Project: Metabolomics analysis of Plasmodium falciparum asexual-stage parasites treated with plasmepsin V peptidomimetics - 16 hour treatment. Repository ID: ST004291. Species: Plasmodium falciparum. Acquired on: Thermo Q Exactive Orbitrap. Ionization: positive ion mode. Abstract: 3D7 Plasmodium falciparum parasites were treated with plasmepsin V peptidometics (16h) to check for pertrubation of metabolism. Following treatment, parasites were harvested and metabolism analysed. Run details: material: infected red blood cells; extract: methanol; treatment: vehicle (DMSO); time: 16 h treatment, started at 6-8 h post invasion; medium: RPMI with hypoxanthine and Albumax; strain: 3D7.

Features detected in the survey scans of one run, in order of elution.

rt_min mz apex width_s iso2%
0.87 517.865 3.8e4 21 -
0.89 128.943 4.0e4 28 -
0.89 927.284 3.5e4 7 -
0.91 495.882 5.4e4 5 -
0.91 499.827 4.5e4 27 -
0.92 413.288 4.1e4 9 -
0.92 759.821 3.3e4 9 -
0.94 340.191 4.7e4 16 -
0.94 227.151 4.5e4 34 -
0.94 340.338 3.8e4 14 -
0.94 215.128 3.4e4 4 -
0.94 212.033 3.4e4 9 -
0.95 706.338 4.8e4 6 -
0.95 249.205 3.7e4 18 -
0.95 1095.247 3.4e4 8 -
0.99 128.963 4.7e4 25 -
0.99 1147.728 4.2e4 12 -
0.99 1167.734 3.8e4 5 -
1.00 1262.709 4.8e4 24 -
1.00 173.080 4.4e4 10 -
1.02 435.854 4.3e4 12 -
1.05 1074.736 7.3e4 15 -
1.05 843.801 4.2e4 31 -
1.05 517.865 4.1e4 16 -
1.05 464.835 3.5e4 12 -
1.08 707.810 3.6e4 22 -
1.11 864.782 5.5e4 8 -
1.11 193.143 3.4e4 6 -
1.13 373.232 5.4e4 24 -
1.15 948.767 4.9e4 7 -
1.15 128.968 3.9e4 6 -
1.19 780.801 4.7e4 23 -
1.19 791.791 4.2e4 28 -
1.24 1053.757 4.4e4 4 -
1.26 698.790 5.6e4 7 -
1.26 927.284 5.0e4 14 -
1.26 340.191 3.4e4 11 -
1.26 916.292 3.4e4 16 -
1.27 801.811 5.1e4 10 -
1.27 1147.728 4.7e4 26 -
1.27 928.756 3.6e4 14 -
1.31 475.873 3.9e4 7 -
1.32 927.785 6.2e4 10 -
1.35 227.151 5.2e4 16 -
1.35 453.276 5.1e4 24 -
1.35 128.943 4.9e4 49 -
1.35 128.963 4.5e4 20 -
1.35 497.337 4.3e4 11 -
1.37 132.965 4.2e4 10 -
1.39 1083.754 5.0e4 14 -
1.39 528.888 3.5e4 6 -
1.40 759.318 4.5e4 28 -
1.40 723.473 3.7e4 5 -
1.40 340.203 3.4e4 12 -
1.42 177.091 5.3e4 8 -
1.42 340.327 3.3e4 12 -
1.43 633.849 4.5e4 15 -
1.43 329.005 4.5e4 29 -
1.43 1001.746 3.7e4 5 -
1.43 389.811 3.4e4 10 -
1.45 227.199 5.5e4 11 -
1.45 453.409 5.3e4 7 -
1.45 128.963 5.1e4 10 -
1.45 227.138 3.9e4 5 -
1.45 917.764 3.9e4 5 -
1.47 128.935 4.5e4 7 -
1.47 342.265 3.9e4 7 -
1.47 958.281 3.6e4 7 -
1.48 581.837 4.0e4 6 -
1.51 413.288 6.0e4 5 -
1.51 452.358 4.3e4 14 -
1.51 340.293 3.5e4 12 -
1.51 177.054 3.4e4 17 -
1.51 916.293 3.4e4 20 -
1.55 130.966 7.8e4 26 -
1.55 748.328 4.6e4 13 -
1.55 843.301 4.6e4 34 -
1.55 1053.758 4.2e4 16 -
1.56 199.169 4.5e4 14 -
1.56 435.855 4.5e4 12 -
1.58 393.310 3.8e4 16 -
1.61 185.042 3.9e4 21 -
1.61 549.867 3.6e4 8 -
1.64 466.844 5.4e4 6 -
1.66 1198.737 3.9e4 9 -
1.66 854.293 3.4e4 6 -
1.67 1178.734 7.8e4 5 -
1.67 1011.763 5.7e4 34 -
1.69 948.765 5.2e4 24 -
1.69 196.133 3.5e4 11 -
1.71 239.127 3.3e4 15 -
1.72 495.882 6.1e4 6 -
1.72 227.151 4.6e4 9 -
1.72 1209.726 3.5e4 15 -
1.72 815.697 3.5e4 15 -
1.74 327.008 5.5e4 23 -
1.74 1011.267 5.3e4 10 -
1.74 413.288 4.2e4 15 -
1.74 317.172 4.2e4 7 -
1.74 832.311 4.1e4 21 -
1.79 706.338 4.3e4 5 -
1.79 969.272 4.2e4 10 -
1.80 885.292 4.4e4 34 -
1.82 352.754 4.6e4 6 -
1.83 780.800 5.1e4 9 -
1.85 937.774 9.6e4 42 -
1.85 128.942 5.3e4 12 -
1.85 938.273 4.1e4 12 -
1.85 304.248 3.9e4 5 -
1.85 1095.743 3.3e4 12 -
1.88 265.179 3.8e4 5 -
1.90 675.337 5.3e4 13 -
1.90 185.042 4.0e4 11 -
1.90 256.059 3.6e4 13 -
1.91 1096.719 4.8e4 5 -
1.93 128.970 3.9e4 5 -
1.95 128.963 4.9e4 27 -
1.95 128.963 4.5e4 22 -
1.96 249.206 3.4e4 7 -
1.98 1147.729 5.4e4 19 -
1.98 539.846 5.2e4 10 -
1.98 435.855 4.5e4 9 -
1.99 342.265 4.9e4 6 -
1.99 759.820 4.0e4 11 -
2.01 128.966 4.6e4 4 -
2.01 1116.731 4.6e4 23 -
2.03 1158.720 5.6e4 7 -
2.03 128.946 4.0e4 12 -
2.03 1137.739 3.5e4 14 -
2.06 864.782 5.7e4 9 -
2.09 759.319 5.0e4 26 -
2.09 717.329 4.4e4 16 -
2.11 128.943 4.4e4 19 -
2.14 696.816 5.1e4 14 -
2.14 790.320 5.0e4 7 -
2.14 760.790 4.8e4 26 -
2.14 1200.712 4.5e4 6 -
2.14 843.300 4.3e4 11 -
2.14 1273.702 4.3e4 18 -
2.14 875.773 3.5e4 11 -
2.15 780.799 4.7e4 9 -
2.15 706.338 4.2e4 5 -
2.17 969.774 4.1e4 17 -
2.19 1083.752 5.3e4 18 -
2.19 1242.700 4.2e4 20 -
2.20 444.873 3.8e4 6 -
2.22 227.199 4.4e4 21 -
2.23 844.774 4.4e4 11 -
2.25 1032.750 5.5e4 24 -
2.25 128.943 4.6e4 9 -
2.25 832.309 4.1e4 10 -
2.26 1000.272 4.2e4 7 -
2.26 1125.745 3.8e4 51 -
2.26 341.885 3.8e4 14 -
2.26 300.204 3.5e4 9 -
2.28 696.818 4.0e4 11 -
2.30 1189.719 6.2e4 12 -
2.31 466.842 6.2e4 11 -
2.31 128.937 3.8e4 21 -
2.31 707.809 3.7e4 9 -
2.33 528.854 5.7e4 9 -
2.33 435.854 4.7e4 8 -
2.33 340.191 4.2e4 11 -
2.33 130.159 3.9e4 9 -
2.33 622.356 3.8e4 15 -
2.33 465.885 3.4e4 14 -
2.34 506.872 6.7e4 5 -
2.34 251.164 6.6e4 5 -
2.34 875.774 4.3e4 5 -
2.34 1116.735 4.0e4 11 -
2.34 1053.259 3.4e4 8 -
2.36 373.232 4.8e4 11 -
2.38 207.124 4.3e4 22 -
2.39 340.302 6.8e4 34 -
2.39 1200.713 4.0e4 35 -
2.41 592.800 6.3e4 17 -
2.41 343.305 5.5e4 31 -
2.41 128.963 5.4e4 13 -
2.41 495.882 5.3e4 11 -
2.42 453.409 5.8e4 10 -
2.42 539.846 4.0e4 23 -
2.42 195.065 4.0e4 20 -
2.42 302.565 3.6e4 5 -
2.47 698.792 6.4e4 11 -
2.47 780.798 6.4e4 7 -
2.47 227.199 4.8e4 10 -
2.47 717.329 4.3e4 12 -
2.47 128.968 4.2e4 18 -
2.47 340.327 4.1e4 9 -
2.49 340.225 5.7e4 55 -
2.49 435.855 3.9e4 12 -
2.49 193.143 3.6e4 5 -
2.50 464.835 4.3e4 13 -
2.50 706.338 4.3e4 9 -
2.52 317.172 4.3e4 7 -
2.52 927.284 4.3e4 7 -
2.57 801.812 6.3e4 14 -
2.57 128.943 5.6e4 32 -
2.57 453.277 5.3e4 29 -
2.57 227.152 4.6e4 26 -
